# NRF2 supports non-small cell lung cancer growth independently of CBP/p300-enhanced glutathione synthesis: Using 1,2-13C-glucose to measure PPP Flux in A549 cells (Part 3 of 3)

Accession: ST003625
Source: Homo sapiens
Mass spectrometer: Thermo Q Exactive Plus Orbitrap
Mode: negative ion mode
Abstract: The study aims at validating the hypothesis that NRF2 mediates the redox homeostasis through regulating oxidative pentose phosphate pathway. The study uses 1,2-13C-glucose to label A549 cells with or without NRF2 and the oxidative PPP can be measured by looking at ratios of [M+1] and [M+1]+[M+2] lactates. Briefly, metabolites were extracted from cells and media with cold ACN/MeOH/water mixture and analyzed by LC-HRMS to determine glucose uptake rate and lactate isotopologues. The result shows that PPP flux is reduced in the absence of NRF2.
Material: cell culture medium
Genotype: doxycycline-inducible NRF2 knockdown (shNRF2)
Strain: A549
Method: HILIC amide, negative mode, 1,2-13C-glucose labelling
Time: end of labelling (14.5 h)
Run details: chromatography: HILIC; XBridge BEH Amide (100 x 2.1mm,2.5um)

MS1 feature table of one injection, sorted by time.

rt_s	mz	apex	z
129	153.868	1.2e6	-
129	314.905	2.2e5	-
129	252.978	1.8e5	-
129	194.955	1.4e5	-
129	154.946	1.2e5	-
130	130.956	1.1e6	-
130	176.843	9.5e5	-
130	155.865	8.1e5	-
130	159.938	6.3e5	-
130	134.944	6.1e5	-
130	148.863	5.7e5	-
130	250.982	4.6e5	-
130	252.941	4.2e5	1
130	99.924	3.1e5	-
130	136.862	2.7e5	-
130	156.944	2.7e5	-
130	329.923	2.2e5	-
130	136.942	2.2e5	-
130	276.932	1.7e5	-
130	154.868	1.6e5	-
130	60.031	1.3e5	-
130	300.968	1.2e5	-
130	174.839	1.1e5	-
130	120.896	1.0e5	-
130	278.975	9.3e4	-
130	257.925	8.8e4	-
130	330.919	7.8e5	1
130	249.100	4.9e5	-
130	134.864	4.0e5	-
130	257.939	3.3e5	-
130	250.945	1.8e5	-
130	251.945	1.6e5	-
130	72.942	1.5e5	-
130	236.929	1.2e5	-
130	234.931	1.2e5	-
130	259.936	1.2e5	-
130	127.896	1.0e5	-
130	150.860	9.4e4	-
130	198.954	4.7e5	-
130	70.945	1.7e5	-
130	236.916	1.2e5	-
130	172.842	1.2e5	-
130	156.865	1.1e5	-
130	108.901	6.0e5	-
130	180.840	5.7e5	-
130	312.909	4.7e5	1
130	118.899	2.6e5	-
130	197.957	1.1e5	-
130	349.899	1.0e5	-
130	131.889	1.0e5	-
130	159.942	1.0e5	-
130	285.271	8.5e4	-
131	209.934	8.2e5	1
131	96.921	5.5e5	-
131	235.953	2.1e5	-
131	125.899	1.7e5	-
131	254.939	1.6e5	-
131	101.933	1.2e5	-
131	190.970	9.5e4	-
131	270.898	9.3e4	-
131	272.883	9.7e5	-
131	110.898	4.4e5	-
131	144.922	2.5e5	-
131	274.880	1.1e5	-
131	266.078	9.3e4	-
131	76.953	2.5e5	-
131	187.097	8.4e4	-
132	248.846	4.8e5	-
132	99.924	2.9e5	-
132	132.867	7.8e5	-
132	161.935	1.8e5	-
132	150.886	1.6e5	-
132	156.911	1.5e5	-
132	280.938	1.1e5	-
132	262.784	1.1e5	-
132	171.831	7.5e5	-
132	116.933	2.1e5	-
132	166.983	1.2e5	-
132	155.107	8.7e4	-
132	206.822	8.6e4	-
132	284.775	8.2e4	-
132	160.935	1.3e6	-
132	173.003	9.2e5	-
132	178.050	3.2e5	-
132	164.839	2.5e5	-
132	300.068	2.5e5	-
132	220.970	2.4e5	-
132	401.078	2.1e5	-
132	243.046	2.0e5	-
132	159.905	1.7e5	-
132	125.899	1.6e5	-
132	327.067	1.5e5	-
132	400.101	1.4e5	-
132	373.102	1.2e5	-
132	268.801	1.1e5	-
132	129.018	9.7e4	-
132	328.062	9.7e4	-
132	245.043	9.7e4	-
132	315.894	8.6e4	-
133	303.013	1.3e6	1
